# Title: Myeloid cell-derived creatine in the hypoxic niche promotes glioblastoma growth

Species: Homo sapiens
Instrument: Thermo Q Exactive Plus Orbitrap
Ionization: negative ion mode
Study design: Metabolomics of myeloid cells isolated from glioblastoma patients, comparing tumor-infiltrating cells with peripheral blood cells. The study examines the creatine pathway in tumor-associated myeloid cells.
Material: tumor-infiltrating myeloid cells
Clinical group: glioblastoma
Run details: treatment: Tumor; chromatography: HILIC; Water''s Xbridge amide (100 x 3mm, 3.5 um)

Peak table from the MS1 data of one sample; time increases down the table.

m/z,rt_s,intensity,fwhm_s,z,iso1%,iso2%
71.0139,1048,6.8e4,114,-,-,-
165.0670,1048,2.5e4,16,-,-,-
138.0197,1048,2.2e4,60,-,-,-
128.0379,1048,2.2e4,18,-,-,-
266.0896,1048,2.0e4,30,-,-,-
294.9607,1048,1.9e4,20,-,-,-
278.9290,1048,1.7e4,28,-,-,-
145.0700,1050,2.4e4,64,-,-,-
185.1184,1050,1.9e4,18,-,-,-
96.9952,1050,1.8e4,18,-,-,-
99.0085,1052,2.4e4,32,-,-,-
149.0608,1052,2.1e4,34,-,-,-
192.0232,1052,1.9e4,20,-,-,-
119.0405,1054,1.2e5,34,-,-,-
87.0454,1054,3.0e4,44,-,-,-
298.9318,1054,2.5e4,20,-,-,-
216.9285,1054,2.2e4,20,-,-,-
119.0308,1056,1.8e5,40,-,-,-
327.1143,1056,2.4e4,18,-,-,-
199.1342,1056,1.7e4,18,-,-,-
111.0087,1056,1.6e4,18,-,-,-
360.9711,1058,2.2e4,12,-,-,-
256.9610,1060,1.9e4,34,-,-,-
114.0301,1060,1.7e4,26,-,-,-
412.8832,1062,2.5e4,36,-,-,-
165.0670,1062,2.5e4,30,-,-,-
94.0387,1062,2.2e4,12,-,-,-
77.0156,1064,2.6e4,24,-,-,-
364.8896,1064,1.4e4,18,-,-,-
119.0490,1066,3.8e4,48,-,-,-
127.0401,1066,2.7e4,28,-,-,-
143.0544,1066,2.5e4,38,-,-,-
119.0538,1068,1.9e4,16,-,-,-
275.0174,1068,1.9e4,18,-,-,-
119.0309,1070,2.1e5,38,-,-,-
118.9996,1070,8.5e4,40,-,-,-
119.0419,1070,4.2e4,22,-,-,-
159.0299,1070,2.1e4,28,-,-,-
99.0085,1070,2.0e4,22,-,-,-
215.0150,1072,2.6e4,28,-,-,-
120.0165,1072,2.6e4,38,-,-,-
140.0353,1072,2.1e4,16,-,-,-
86.0251,1072,2.0e4,16,-,-,-
254.9747,1072,2.0e4,12,-,-,-
120.0202,1072,1.8e4,16,-,-,-
138.9877,1072,1.6e4,16,-,-,-
118.8981,1074,4.6e4,38,-,-,-
396.9815,1074,3.5e4,66,-,-,-
155.0463,1074,2.2e4,24,-,-,-
151.0401,1074,2.1e4,18,-,-,-
118.0228,1074,1.8e4,42,-,-,-
132.0666,1074,1.7e4,24,-,-,-
257.1146,1076,3.7e4,34,-,-,-
151.0514,1076,2.9e4,36,-,-,-
307.0803,1076,2.6e4,24,-,-,-
178.9782,1076,2.4e4,76,-,-,-
204.0263,1076,2.4e4,18,-,-,-
232.9023,1076,2.3e4,16,-,-,-
145.0698,1076,2.3e4,12,-,-,-
144.0126,1076,2.1e4,26,-,-,-
266.0895,1076,1.8e4,18,-,-,-
125.0244,1078,2.9e4,62,-,-,-
216.9284,1078,1.5e4,22,-,-,-
119.0001,1080,8.6e4,16,-,-,-
91.0313,1080,6.4e4,28,-,-,-
157.1234,1080,4.0e4,114,-,-,-
253.9781,1080,2.4e4,18,-,-,-
176.9495,1080,2.1e4,18,-,-,-
110.0360,1082,3.8e4,94,-,-,-
278.9292,1082,2.7e4,20,-,-,-
196.9842,1082,2.3e4,16,-,-,-
94.0298,1082,2.2e4,16,-,-,-
222.9680,1082,2.2e4,26,-,-,-
396.9097,1082,2.0e4,28,-,-,-
146.9659,1082,2.0e4,16,-,-,-
119.0305,1084,2.1e5,42,-,-,-
136.0405,1084,2.4e4,26,-,-,-
198.9908,1084,2.2e4,16,-,-,-
254.9594,1084,2.0e4,62,-,-,-
116.9287,1086,1.9e4,16,-,-,-
141.0113,1088,3.3e4,12,-,-,-
145.0870,1088,2.9e4,82,-,-,-
120.0566,1088,2.5e4,52,-,-,-
127.0402,1088,2.4e4,52,-,-,-
128.0379,1088,2.4e4,54,-,-,-
106.0411,1088,2.0e4,26,-,-,-
96.0091,1088,1.7e4,14,-,-,-
371.0065,1088,1.7e4,20,-,-,-
61.0216,1088,1.6e4,16,-,-,-
434.2668,1090,2.3e4,14,-,-,-
133.0507,1090,2.2e4,44,-,-,-
355.9784,1090,2.2e4,24,-,-,-
89.0235,1092,9.2e4,34,-,-,-
144.0126,1092,2.8e4,20,-,-,-
179.0338,1092,2.5e4,24,-,-,-
95.9802,1092,2.0e4,38,-,-,-
154.9506,1092,1.8e4,16,-,-,-
202.0296,1094,4.9e4,10,-,-,-
138.0561,1094,2.5e4,74,-,-,-
151.0401,1096,2.6e4,22,-,-,-
187.0101,1096,1.9e4,16,-,-,-
364.8902,1096,1.8e4,28,-,-,-
236.9532,1098,3.1e4,12,-,-,-
82.0414,1098,2.2e4,14,-,-,-
159.0299,1098,2.1e4,14,-,-,-
110.8990,1098,2.0e4,18,-,-,-
89.0476,1098,1.9e4,22,-,-,-
203.0297,1100,3.6e4,24,-,-,-
130.0510,1102,1.7e5,132,-,-,-
119.9469,1102,2.4e4,44,-,-,-
94.0388,1102,1.9e4,30,-,-,-
119.0419,1104,5.3e4,42,-,-,-
86.0252,1104,3.0e4,8,-,-,-
241.0305,1104,1.9e4,34,-,-,-
186.0774,1104,1.8e4,24,-,-,-
122.0427,1106,1.8e4,18,-,-,-
222.9682,1106,1.8e4,24,-,-,-
75.0283,1106,1.7e4,14,-,-,-
287.9116,1108,3.0e4,56,-,-,-
327.1145,1108,2.3e4,24,-,-,-
88.0123,1108,2.1e4,28,-,-,-
120.0203,1108,1.6e4,16,-,-,-
170.9024,1110,2.3e4,18,-,-,-
125.0434,1112,2.3e4,28,-,-,-
123.0563,1112,2.3e4,40,-,-,-
96.9952,1112,1.6e4,18,-,-,-
197.0932,1114,2.2e4,24,-,-,-
268.9016,1116,3.6e4,82,-,-,-
119.0220,1116,2.6e4,20,-,-,-
196.9844,1116,1.8e4,16,-,-,-
203.0295,1118,3.1e4,14,-,-,-
134.8948,1118,2.5e4,22,-,-,-
140.0119,1118,2.1e4,18,-,-,-
227.2018,1118,1.7e4,16,-,-,-
120.0415,1120,2.5e4,22,-,-,-
212.9282,1120,1.9e4,26,-,-,-
310.9022,1120,1.8e4,16,-,-,-
143.0544,1120,1.8e4,22,-,-,-
223.0200,1122,1.3e5,14,-,-,-
149.0608,1122,2.2e4,18,-,-,-
130.0418,1124,2.5e4,18,-,-,-
95.9802,1124,1.9e4,16,-,-,-
159.0300,1126,1.6e4,12,-,-,-
434.2669,1128,1.6e4,20,-,-,-
